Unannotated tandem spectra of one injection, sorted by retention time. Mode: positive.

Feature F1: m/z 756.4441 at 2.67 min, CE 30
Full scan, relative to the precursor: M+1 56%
productMz = [184.0734, 104.8462, 600.9534, 221.9719]
RelativeIntensity = [100, 5, 5, 5]

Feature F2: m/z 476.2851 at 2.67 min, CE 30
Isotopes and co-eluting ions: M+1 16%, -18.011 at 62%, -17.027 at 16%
productMz = [395.8082, 88.1121, 321.1887, 107.8623, 97.0649, 197.8530]
RelativeIntensity = [100, 100, 95, 93, 92, 91]

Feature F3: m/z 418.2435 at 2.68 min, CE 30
productMz = [128.0266, 227.8203, 143.0246, 331.2450]
RelativeIntensity = [100, 94, 86, 78]

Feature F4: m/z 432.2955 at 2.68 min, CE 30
productMz = [88.1121, 119.0856, 135.0803, 111.0434, 85.0550, 62.0283, 133.8641, 83.0851]
RelativeIntensity = [100, 84, 36, 31, 30, 29, 26, 25]

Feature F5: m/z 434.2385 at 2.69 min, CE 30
productMz = [88.1120, 74.0965, 97.0644, 113.0596, 120.0231, 377.9805, 99.0447]
RelativeIntensity = [100, 69, 56, 46, 43, 41, 41]

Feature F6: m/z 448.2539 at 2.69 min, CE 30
productMz = [88.1121, 97.0645, 364.0911, 274.2415]
RelativeIntensity = [100, 46, 31, 31]

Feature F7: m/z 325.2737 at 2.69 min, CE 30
productMz = [325.2751, 109.1011, 83.0854, 121.1014, 123.0808, 97.1016, 95.0855, 97.0648, 87.0548]
RelativeIntensity = [100, 51, 43, 40, 40, 35, 31, 28, 27]

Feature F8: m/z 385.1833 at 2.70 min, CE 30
productMz = [97.0646, 109.1014, 123.0421, 175.1454, 123.0802]
RelativeIntensity = [100, 89, 81, 62, 61]

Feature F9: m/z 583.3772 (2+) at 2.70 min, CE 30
productMz = [583.3775, 216.1228, 476.3169, 123.1168, 982.5851, 202.1068, 334.7279, 868.5534, 476.8169, 375.7675]
RelativeIntensity = [100, 63, 28, 28, 26, 17, 17, 17, 15, 15]

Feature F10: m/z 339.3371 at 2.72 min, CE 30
productMz = [339.3388, 322.3125, 123.0809, 209.0779, 109.1010, 95.0849, 72.0808, 71.9956, 141.0935, 123.1174]
RelativeIntensity = [100, 96, 64, 58, 57, 54, 48, 44, 44, 43]

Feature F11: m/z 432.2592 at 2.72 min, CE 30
productMz = [88.1118, 119.0859, 135.0809, 123.0796, 408.2297, 275.9149, 335.1833, 59.0604]
RelativeIntensity = [100, 74, 51, 38, 33, 32, 32, 27]

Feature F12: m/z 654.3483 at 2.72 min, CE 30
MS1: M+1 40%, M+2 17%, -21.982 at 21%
productMz = [225.1120, 184.0733, 74.6888]
RelativeIntensity = [100, 95, 22]

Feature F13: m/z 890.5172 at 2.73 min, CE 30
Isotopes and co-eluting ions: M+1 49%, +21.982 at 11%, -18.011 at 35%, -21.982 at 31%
productMz = [184.0733]
RelativeIntensity = [100]

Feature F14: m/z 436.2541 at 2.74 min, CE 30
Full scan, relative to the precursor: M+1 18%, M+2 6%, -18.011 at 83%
productMz = [99.0439, 433.1746, 68.5900, 115.0759, 131.4431]
RelativeIntensity = [100, 55, 51, 50, 49]

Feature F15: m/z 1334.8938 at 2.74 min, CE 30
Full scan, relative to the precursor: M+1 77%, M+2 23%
productMz = [1334.8927, 184.1696, 385.2686, 467.3485, 668.4490, 750.5265, 951.6238, 1033.6971, 1234.7957, 285.1809]
RelativeIntensity = [100, 23, 14, 13, 12, 8, 8, 8, 5, 5]

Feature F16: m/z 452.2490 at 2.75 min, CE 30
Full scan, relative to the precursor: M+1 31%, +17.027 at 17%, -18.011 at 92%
productMz = [89.0598, 133.0865, 239.1476, 101.0585, 153.0204, 221.9248]
RelativeIntensity = [100, 97, 80, 65, 63, 61]

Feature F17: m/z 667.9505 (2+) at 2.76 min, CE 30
productMz = [667.9510, 517.3572, 184.1695, 1151.7324, 476.3171, 868.5485, 1152.7314, 617.9036, 517.8575, 184.0734]
RelativeIntensity = [100, 22, 20, 19, 13, 11, 11, 11, 10, 9]

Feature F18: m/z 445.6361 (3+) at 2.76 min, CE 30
productMz = [334.7273, 445.6368, 585.3777, 202.1081, 412.2750, 335.2292, 284.6831, 485.2849, 576.3760, 234.1774]
RelativeIntensity = [100, 85, 60, 43, 36, 35, 32, 29, 25, 23]

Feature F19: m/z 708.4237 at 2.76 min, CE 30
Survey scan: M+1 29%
productMz = [184.0732]
RelativeIntensity = [100]

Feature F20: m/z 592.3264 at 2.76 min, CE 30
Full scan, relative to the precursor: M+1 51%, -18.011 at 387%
productMz = [184.0734, 119.0854, 133.0650, 279.1241, 92.9540, 129.0552, 419.0999, 226.8712, 458.7240, 123.0796]
RelativeIntensity = [100, 77, 16, 8, 7, 6, 6, 6, 5, 5]

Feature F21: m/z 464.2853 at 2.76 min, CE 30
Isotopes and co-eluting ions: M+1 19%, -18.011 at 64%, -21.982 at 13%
productMz = [184.0733, 70.9544, 163.8413, 115.0747, 113.0590, 82.0159]
RelativeIntensity = [100, 78, 66, 64, 62, 62]

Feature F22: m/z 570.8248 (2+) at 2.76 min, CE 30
productMz = [216.1229, 123.1163, 463.7699, 133.0860, 570.8286, 464.2665, 363.2164, 371.2286, 356.7043, 177.1128]
RelativeIntensity = [100, 49, 49, 45, 34, 22, 21, 20, 19, 19]

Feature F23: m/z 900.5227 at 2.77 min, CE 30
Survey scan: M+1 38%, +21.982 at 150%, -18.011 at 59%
productMz = [184.0731, 184.0521]
RelativeIntensity = [100, 5]

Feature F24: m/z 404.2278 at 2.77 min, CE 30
productMz = [99.0439, 88.1120, 123.1167, 137.0970, 154.8110]
RelativeIntensity = [100, 100, 55, 49, 46]

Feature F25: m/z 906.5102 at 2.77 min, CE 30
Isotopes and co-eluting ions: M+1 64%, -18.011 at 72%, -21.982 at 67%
productMz = [184.0732]
RelativeIntensity = [100]

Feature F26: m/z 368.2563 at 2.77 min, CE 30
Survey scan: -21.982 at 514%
productMz = [368.2590, 76.9247, 100.1717]
RelativeIntensity = [100, 19, 19]

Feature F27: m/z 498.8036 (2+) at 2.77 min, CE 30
productMz = [216.1229, 391.7433, 498.8080, 202.1069, 699.4060, 123.1170, 392.2452, 184.1332, 284.6824, 485.2869]
RelativeIntensity = [100, 62, 43, 19, 19, 18, 16, 15, 15, 14]

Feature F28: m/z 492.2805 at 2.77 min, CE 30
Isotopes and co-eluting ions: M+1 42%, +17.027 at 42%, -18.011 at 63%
productMz = [123.0806, 67.8925, 140.7329, 85.1471, 59.6456, 163.8945]
RelativeIntensity = [100, 82, 78, 77, 70, 70]

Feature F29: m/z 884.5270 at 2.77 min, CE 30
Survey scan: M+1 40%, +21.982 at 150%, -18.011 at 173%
productMz = [184.0731]
RelativeIntensity = [100]

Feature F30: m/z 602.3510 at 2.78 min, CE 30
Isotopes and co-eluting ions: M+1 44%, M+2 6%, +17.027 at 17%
productMz = [119.0853, 271.1365]
RelativeIntensity = [100, 9]

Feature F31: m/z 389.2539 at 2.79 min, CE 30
productMz = [102.0913, 123.1171, 202.1077, 216.1243, 143.0938, 59.0603, 88.1117, 109.1014, 334.7302, 193.1383]
RelativeIntensity = [100, 98, 77, 65, 50, 48, 34, 32, 32, 31]

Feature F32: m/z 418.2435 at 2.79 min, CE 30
productMz = [97.0649, 88.1121, 170.9575, 100.0504, 143.1088, 177.7837, 85.9423]
RelativeIntensity = [100, 74, 66, 60, 57, 55, 53]

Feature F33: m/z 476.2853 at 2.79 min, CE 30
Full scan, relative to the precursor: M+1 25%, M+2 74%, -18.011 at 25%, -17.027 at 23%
productMz = [101.3439, 427.8803, 414.6475, 60.6359, 64.9514, 55.3242, 115.9073]
RelativeIntensity = [100, 99, 97, 96, 89, 85, 85]

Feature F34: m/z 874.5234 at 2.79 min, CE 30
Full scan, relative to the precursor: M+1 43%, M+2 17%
productMz = [184.0732, 185.0769]
RelativeIntensity = [100, 4]

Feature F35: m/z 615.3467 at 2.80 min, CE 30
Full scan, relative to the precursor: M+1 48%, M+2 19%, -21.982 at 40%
productMz = [89.0597, 133.0861, 477.6763, 370.3076]
RelativeIntensity = [100, 63, 33, 32]

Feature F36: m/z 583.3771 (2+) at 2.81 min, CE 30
productMz = [583.3771, 216.1228, 476.3167, 123.1166, 375.7667, 982.5839, 202.1070, 476.8182, 334.7275, 868.5505]
RelativeIntensity = [100, 42, 38, 27, 24, 23, 19, 19, 15, 15]

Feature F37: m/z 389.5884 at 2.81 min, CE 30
productMz = [59.0602, 202.1086, 193.1397, 52.0404, 143.0956, 272.9680, 157.9197, 102.0909]
RelativeIntensity = [100, 79, 61, 61, 58, 57, 55, 53]

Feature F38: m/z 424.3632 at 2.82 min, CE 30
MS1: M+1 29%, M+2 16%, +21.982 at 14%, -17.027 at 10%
productMz = [89.0595, 57.0700, 133.0859, 71.0855, 97.0651, 184.0734, 95.0857, 123.0809, 339.0742, 239.1504]
RelativeIntensity = [100, 68, 66, 54, 47, 44, 43, 41, 38, 36]

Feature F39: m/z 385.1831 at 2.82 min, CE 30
productMz = [88.1117, 109.0652, 356.3039, 83.8911, 97.0647]
RelativeIntensity = [100, 100, 76, 75, 74]

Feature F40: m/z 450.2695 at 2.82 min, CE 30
productMz = [88.1123, 184.0718, 85.0293, 134.0667, 374.2248, 147.0487, 321.1877, 113.0594]
RelativeIntensity = [100, 57, 56, 56, 55, 55, 52, 49]

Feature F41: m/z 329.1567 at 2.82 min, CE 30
productMz = [329.1587, 191.9055, 230.2530, 271.1136]
RelativeIntensity = [100, 95, 92, 91]

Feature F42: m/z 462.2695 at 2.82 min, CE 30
productMz = [88.1122, 102.1278, 67.0389, 83.9074]
RelativeIntensity = [100, 95, 78, 75]

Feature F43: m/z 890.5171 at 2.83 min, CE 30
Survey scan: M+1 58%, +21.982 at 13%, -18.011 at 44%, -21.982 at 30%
productMz = [184.0732]
RelativeIntensity = [100]

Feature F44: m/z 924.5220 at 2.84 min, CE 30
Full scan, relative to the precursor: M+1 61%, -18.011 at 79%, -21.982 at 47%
productMz = [184.0732]
RelativeIntensity = [100]

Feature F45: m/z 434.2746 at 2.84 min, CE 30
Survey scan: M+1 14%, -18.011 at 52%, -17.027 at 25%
productMz = [97.0643, 59.0603, 88.1119, 99.0450]
RelativeIntensity = [100, 82, 82, 67]

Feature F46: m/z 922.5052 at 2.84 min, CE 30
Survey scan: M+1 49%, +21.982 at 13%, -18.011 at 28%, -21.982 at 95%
productMz = [184.0732]
RelativeIntensity = [100]

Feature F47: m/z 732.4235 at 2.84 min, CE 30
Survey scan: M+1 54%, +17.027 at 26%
productMz = [184.0731]
RelativeIntensity = [100]

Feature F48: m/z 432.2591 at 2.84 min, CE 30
productMz = [119.0850, 88.1119, 123.0826, 237.7797]
RelativeIntensity = [100, 96, 31, 29]

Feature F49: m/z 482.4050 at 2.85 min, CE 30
productMz = [133.0860, 89.0597, 184.0733, 72.0808, 299.2598, 266.2581, 310.9256]
RelativeIntensity = [100, 96, 87, 76, 40, 28, 27]

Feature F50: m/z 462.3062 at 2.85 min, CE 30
productMz = [88.1123, 102.1278, 135.1213, 306.1560, 64.0650, 191.2201, 116.8750]
RelativeIntensity = [100, 97, 73, 68, 67, 65, 57]

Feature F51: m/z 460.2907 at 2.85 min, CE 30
productMz = [119.0854, 88.1122, 135.0808, 442.8642, 407.4463, 99.0445, 221.1295]
RelativeIntensity = [100, 49, 48, 41, 39, 37, 32]

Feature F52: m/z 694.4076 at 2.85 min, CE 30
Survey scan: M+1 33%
productMz = [184.0731]
RelativeIntensity = [100]

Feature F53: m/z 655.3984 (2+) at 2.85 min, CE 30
productMz = [184.0751, 655.3989, 476.3182, 360.1621, 1203.9390, 197.8917, 1167.4406, 782.0151, 1195.7168, 285.1787]
RelativeIntensity = [100, 97, 73, 60, 51, 50, 48, 47, 45, 44]

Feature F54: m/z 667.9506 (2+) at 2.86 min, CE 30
productMz = [667.9500, 184.1694, 184.0731, 517.3551, 1151.7299, 476.3159, 385.2676, 517.8575, 868.5576, 1152.7394]
RelativeIntensity = [100, 26, 25, 21, 19, 17, 17, 14, 13, 11]

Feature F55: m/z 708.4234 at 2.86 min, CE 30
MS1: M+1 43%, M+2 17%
productMz = [184.0732]
RelativeIntensity = [100]

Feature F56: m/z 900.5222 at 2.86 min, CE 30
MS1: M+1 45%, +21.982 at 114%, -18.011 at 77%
productMz = [184.0732]
RelativeIntensity = [100]

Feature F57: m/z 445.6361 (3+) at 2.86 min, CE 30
productMz = [445.6396, 334.7284, 485.2843, 388.2864]
RelativeIntensity = [100, 85, 41, 38]

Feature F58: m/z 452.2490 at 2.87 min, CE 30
productMz = [89.0596, 133.0860, 184.0739, 100.9351]
RelativeIntensity = [100, 82, 72, 56]

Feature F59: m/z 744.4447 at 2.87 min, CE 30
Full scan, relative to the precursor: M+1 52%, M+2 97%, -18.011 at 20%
productMz = [184.0732]
RelativeIntensity = [100]

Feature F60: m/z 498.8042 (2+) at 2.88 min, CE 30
productMz = [216.1228, 391.7432, 498.8011, 392.2468, 123.1167, 699.4102, 284.6841, 202.1077, 485.2866, 184.0742]
RelativeIntensity = [100, 64, 50, 40, 35, 32, 24, 21, 18, 17]

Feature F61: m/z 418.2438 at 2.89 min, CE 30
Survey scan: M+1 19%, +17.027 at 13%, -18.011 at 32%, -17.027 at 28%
productMz = [88.1122, 254.7932, 273.9648, 127.6036]
RelativeIntensity = [100, 62, 56, 52]

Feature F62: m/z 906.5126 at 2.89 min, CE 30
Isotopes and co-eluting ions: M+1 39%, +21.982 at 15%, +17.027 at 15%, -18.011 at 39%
productMz = [184.0731, 185.0769]
RelativeIntensity = [100, 4]

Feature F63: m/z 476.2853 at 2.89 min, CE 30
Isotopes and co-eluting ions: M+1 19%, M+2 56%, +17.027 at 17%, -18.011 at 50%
productMz = [88.1123, 99.0441, 128.2536, 93.0841, 113.6098]
RelativeIntensity = [100, 95, 63, 55, 51]

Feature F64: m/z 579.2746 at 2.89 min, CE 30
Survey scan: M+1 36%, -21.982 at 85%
productMz = [579.2743, 561.2655, 184.0725, 435.2815]
RelativeIntensity = [100, 11, 3, 3]

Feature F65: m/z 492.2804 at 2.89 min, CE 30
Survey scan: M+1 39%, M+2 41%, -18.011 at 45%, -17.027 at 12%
productMz = [97.0651, 351.2889, 99.0441, 88.1114, 79.1034, 113.0607, 188.8243, 175.1695]
RelativeIntensity = [100, 96, 80, 75, 63, 62, 57, 55]

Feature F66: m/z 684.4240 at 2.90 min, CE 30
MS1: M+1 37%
productMz = [184.0732]
RelativeIntensity = [100]

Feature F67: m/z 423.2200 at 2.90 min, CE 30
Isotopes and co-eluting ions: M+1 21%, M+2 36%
productMz = [59.0605, 222.5005, 75.7533, 230.3572, 87.4619]
RelativeIntensity = [100, 84, 82, 81, 75]

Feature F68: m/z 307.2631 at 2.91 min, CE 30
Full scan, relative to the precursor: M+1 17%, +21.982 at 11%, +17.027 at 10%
productMz = [95.0853, 135.1164, 137.1326, 195.1756, 121.1014]
RelativeIntensity = [100, 92, 78, 73, 46]

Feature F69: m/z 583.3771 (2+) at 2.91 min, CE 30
productMz = [583.3768, 216.1228, 432.7823, 184.1695, 868.5521, 123.1168, 476.3165, 533.3317, 375.7675, 202.1071]
RelativeIntensity = [100, 74, 27, 26, 26, 25, 23, 16, 16, 15]

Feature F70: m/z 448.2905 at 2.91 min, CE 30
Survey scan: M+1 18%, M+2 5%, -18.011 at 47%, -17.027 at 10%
productMz = [88.1119, 99.0442, 95.6449, 261.6632, 113.0598, 82.6589, 65.4094, 60.7382]
RelativeIntensity = [100, 41, 25, 25, 25, 22, 22, 20]

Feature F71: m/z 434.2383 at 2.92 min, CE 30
productMz = [88.1120, 97.0649, 113.0591, 124.0211]
RelativeIntensity = [100, 54, 53, 50]

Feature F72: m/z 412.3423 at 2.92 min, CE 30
productMz = [412.3445, 85.0289, 384.4581, 301.7855]
RelativeIntensity = [100, 63, 48, 42]

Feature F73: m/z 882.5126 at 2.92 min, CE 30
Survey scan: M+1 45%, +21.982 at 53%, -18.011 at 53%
productMz = [184.0732]
RelativeIntensity = [100]

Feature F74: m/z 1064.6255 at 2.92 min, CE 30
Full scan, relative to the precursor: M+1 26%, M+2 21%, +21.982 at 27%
productMz = [184.0741, 214.2305, 133.1413, 335.3068]
RelativeIntensity = [100, 80, 72, 67]

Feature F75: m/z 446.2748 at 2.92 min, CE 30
productMz = [88.1120, 123.1167, 184.1338, 202.1081, 102.0915, 335.2299, 284.1857, 334.7282, 248.9128, 194.2233]
RelativeIntensity = [100, 88, 80, 72, 62, 58, 52, 49, 37, 35]

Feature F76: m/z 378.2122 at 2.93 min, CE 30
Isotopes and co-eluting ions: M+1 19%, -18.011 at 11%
productMz = [99.0439, 57.0336, 97.0650, 111.0811, 55.0544, 101.0594, 71.0495, 126.1314, 184.0721, 176.1174]
RelativeIntensity = [100, 71, 69, 39, 36, 34, 31, 30, 30, 30]

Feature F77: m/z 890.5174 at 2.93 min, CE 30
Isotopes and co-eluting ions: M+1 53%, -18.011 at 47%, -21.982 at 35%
productMz = [184.0732]
RelativeIntensity = [100]

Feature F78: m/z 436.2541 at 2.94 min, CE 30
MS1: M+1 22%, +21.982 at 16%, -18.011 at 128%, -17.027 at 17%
productMz = [75.2966, 84.2101, 208.2104, 57.3541, 93.6483, 192.2236]
RelativeIntensity = [100, 94, 93, 87, 82, 82]

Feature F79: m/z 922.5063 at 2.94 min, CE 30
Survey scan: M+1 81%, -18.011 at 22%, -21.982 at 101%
productMz = [184.0732]
RelativeIntensity = [100]

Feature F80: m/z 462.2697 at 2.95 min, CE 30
productMz = [88.1118, 101.7041, 123.0796, 59.4025, 56.7619]
RelativeIntensity = [100, 69, 66, 62, 62]

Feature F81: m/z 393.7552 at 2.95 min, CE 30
productMz = [120.0573, 123.1169, 102.0912, 88.1119, 195.1200, 308.3097]
RelativeIntensity = [100, 50, 49, 40, 33, 29]

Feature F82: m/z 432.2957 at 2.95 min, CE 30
productMz = [88.1121, 119.0856, 184.0732, 97.0647, 74.0964, 55.9861]
RelativeIntensity = [100, 63, 44, 40, 35, 34]

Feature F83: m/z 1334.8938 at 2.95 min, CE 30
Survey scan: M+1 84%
productMz = [1334.8956, 184.1693, 385.2700, 166.1590, 668.4494, 467.3480, 951.6262, 1033.7089, 750.5251, 367.2596]
RelativeIntensity = [100, 41, 15, 10, 10, 9, 9, 8, 8, 8]

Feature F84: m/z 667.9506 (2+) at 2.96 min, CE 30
productMz = [667.9506, 517.3564, 184.1694, 617.9069, 476.3185, 868.5524, 517.8591, 618.4066, 202.1068, 1151.7266]
RelativeIntensity = [100, 34, 26, 21, 16, 14, 14, 11, 10, 10]

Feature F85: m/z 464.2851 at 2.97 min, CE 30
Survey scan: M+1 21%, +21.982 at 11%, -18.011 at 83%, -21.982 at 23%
productMz = [184.0732, 88.1123, 97.0646, 183.9292]
RelativeIntensity = [100, 93, 67, 60]

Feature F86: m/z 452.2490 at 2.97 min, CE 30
productMz = [184.0738, 239.1496, 360.0999, 401.0724, 198.8395]
RelativeIntensity = [100, 92, 54, 50, 40]

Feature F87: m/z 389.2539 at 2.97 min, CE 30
productMz = [123.1167, 284.6858, 202.1074, 216.1227, 143.0943, 110.9089, 123.0799, 196.2489, 95.0855]
RelativeIntensity = [100, 69, 65, 64, 63, 53, 52, 51, 50]

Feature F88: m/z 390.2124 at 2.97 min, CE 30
productMz = [88.1120, 99.0446, 169.0868, 149.0239, 109.8477]
RelativeIntensity = [100, 78, 65, 59, 56]

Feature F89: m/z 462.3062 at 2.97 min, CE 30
productMz = [88.1121, 334.7277, 102.1280, 97.0650, 123.0811, 123.1173, 200.9845, 202.9968, 107.8964, 212.9504]
RelativeIntensity = [100, 52, 45, 45, 40, 39, 38, 37, 37, 36]

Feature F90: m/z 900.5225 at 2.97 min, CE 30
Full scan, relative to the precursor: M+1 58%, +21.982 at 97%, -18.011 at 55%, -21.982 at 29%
productMz = [184.0733]
RelativeIntensity = [100]

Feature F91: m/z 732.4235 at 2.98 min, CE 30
productMz = [184.0732]
RelativeIntensity = [100]

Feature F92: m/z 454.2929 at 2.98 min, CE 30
productMz = [313.2724, 123.1174, 98.1125, 295.7234]
RelativeIntensity = [100, 24, 22, 20]

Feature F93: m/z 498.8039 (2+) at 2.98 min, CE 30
productMz = [216.1227, 391.7439, 123.1166, 284.6825, 699.4041, 498.8041, 202.1070, 485.2859, 285.1832, 392.2476]
RelativeIntensity = [100, 60, 37, 27, 26, 22, 22, 17, 12, 12]

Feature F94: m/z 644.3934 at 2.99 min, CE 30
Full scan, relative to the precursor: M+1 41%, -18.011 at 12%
productMz = [184.0731, 88.1119, 89.0597]
RelativeIntensity = [100, 22, 4]

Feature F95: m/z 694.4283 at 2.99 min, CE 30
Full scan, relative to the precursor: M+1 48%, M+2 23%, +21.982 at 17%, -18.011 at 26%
productMz = [184.0731]
RelativeIntensity = [100]

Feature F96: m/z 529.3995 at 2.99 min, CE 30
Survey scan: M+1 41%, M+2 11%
productMz = [184.0732]
RelativeIntensity = [100]

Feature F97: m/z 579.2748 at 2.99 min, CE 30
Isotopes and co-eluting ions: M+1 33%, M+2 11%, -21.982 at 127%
productMz = [579.2737, 561.2625, 184.0728, 445.7840, 247.9569, 223.8858]
RelativeIntensity = [100, 6, 5, 2, 2, 2]

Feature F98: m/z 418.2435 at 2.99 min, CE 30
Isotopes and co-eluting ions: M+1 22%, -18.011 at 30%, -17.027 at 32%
productMz = [88.1119, 265.8957, 123.0801, 188.0512]
RelativeIntensity = [100, 58, 57, 56]

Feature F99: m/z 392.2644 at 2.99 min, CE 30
productMz = [97.0647, 88.1120, 111.0800, 150.0275, 149.0233, 113.0593, 184.0730, 71.0854, 217.0812, 310.0334]
RelativeIntensity = [100, 78, 64, 61, 60, 58, 57, 54, 53, 49]

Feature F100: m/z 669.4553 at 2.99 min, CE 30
productMz = [184.0732]
RelativeIntensity = [100]

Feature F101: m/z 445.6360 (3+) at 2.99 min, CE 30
productMz = [334.7296, 445.6355, 585.3763, 284.6840, 412.2718, 335.2291, 184.1704, 234.1781, 999.1517, 325.2737]
RelativeIntensity = [100, 95, 64, 52, 30, 29, 29, 27, 23, 22]

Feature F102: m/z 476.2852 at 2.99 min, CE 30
productMz = [364.1749, 308.1124, 307.1075, 363.1732, 157.9715, 123.9946]
RelativeIntensity = [100, 41, 38, 31, 21, 17]

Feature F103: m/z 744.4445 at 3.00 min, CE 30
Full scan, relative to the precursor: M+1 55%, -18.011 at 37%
productMz = [184.0733, 744.4442, 561.3524, 628.7314]
RelativeIntensity = [100, 11, 7, 5]

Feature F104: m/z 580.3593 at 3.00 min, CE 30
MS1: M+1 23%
productMz = [184.0732]
RelativeIntensity = [100]

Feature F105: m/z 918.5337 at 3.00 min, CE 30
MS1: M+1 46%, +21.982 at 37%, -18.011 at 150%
productMz = [184.0732, 184.0522]
RelativeIntensity = [100, 4]

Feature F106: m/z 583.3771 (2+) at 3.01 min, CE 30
productMz = [583.3770, 216.1228, 476.3167, 123.1166, 375.7668, 868.5525, 184.1694, 432.7824, 334.7276, 202.1072]
RelativeIntensity = [100, 56, 30, 21, 20, 19, 18, 16, 16, 15]

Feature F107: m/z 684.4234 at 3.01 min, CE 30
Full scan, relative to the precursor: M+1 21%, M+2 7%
productMz = [184.0732]
RelativeIntensity = [100]

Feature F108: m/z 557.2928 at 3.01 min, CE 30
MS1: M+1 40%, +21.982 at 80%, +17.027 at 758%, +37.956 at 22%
productMz = [119.0853, 133.0648]
RelativeIntensity = [100, 5]

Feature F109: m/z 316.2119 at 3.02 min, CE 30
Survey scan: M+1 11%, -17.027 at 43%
productMz = [111.0440, 102.0911, 316.2135, 97.0646]
RelativeIntensity = [100, 93, 92, 67]

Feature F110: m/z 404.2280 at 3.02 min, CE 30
productMz = [88.1120, 284.2669, 99.0439, 101.0595, 109.1007]
RelativeIntensity = [100, 77, 50, 47, 39]

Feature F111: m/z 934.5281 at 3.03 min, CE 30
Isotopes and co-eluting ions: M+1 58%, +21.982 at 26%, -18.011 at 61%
productMz = [184.0731]
RelativeIntensity = [100]

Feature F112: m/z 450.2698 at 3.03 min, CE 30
productMz = [88.1120, 99.0441, 67.6607]
RelativeIntensity = [100, 68, 57]

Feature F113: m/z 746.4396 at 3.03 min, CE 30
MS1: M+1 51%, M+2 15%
productMz = [184.0731, 86.0961]
RelativeIntensity = [100, 4]

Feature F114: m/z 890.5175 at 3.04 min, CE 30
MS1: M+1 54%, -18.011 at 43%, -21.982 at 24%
productMz = [184.0732]
RelativeIntensity = [100]

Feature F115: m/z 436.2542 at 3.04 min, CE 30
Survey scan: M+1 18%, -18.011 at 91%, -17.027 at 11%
productMz = [99.0442, 53.0702, 311.0781, 97.9712, 74.0967, 97.0648]
RelativeIntensity = [100, 80, 79, 76, 73, 69]

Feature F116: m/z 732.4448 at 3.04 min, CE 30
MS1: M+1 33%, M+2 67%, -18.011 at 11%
productMz = [184.0732, 732.4390]
RelativeIntensity = [100, 5]

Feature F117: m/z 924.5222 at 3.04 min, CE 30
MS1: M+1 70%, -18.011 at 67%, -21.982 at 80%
productMz = [184.0732]
RelativeIntensity = [100]

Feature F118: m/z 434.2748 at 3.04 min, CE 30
productMz = [88.1122, 99.0439, 184.0742, 59.0605, 279.9147]
RelativeIntensity = [100, 70, 58, 56, 55]

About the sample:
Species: Caenorhabditis elegans
MS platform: Thermo Orbitrap ID-X Tribrid
This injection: time: day 1 adult; genotype: wild type; medium: NGM plates with OP50, 51 mM NaCl; material: whole worms (day 1 adults); method: positive mode lipidomics, C18; sample source: C.Elegans tissue
Study: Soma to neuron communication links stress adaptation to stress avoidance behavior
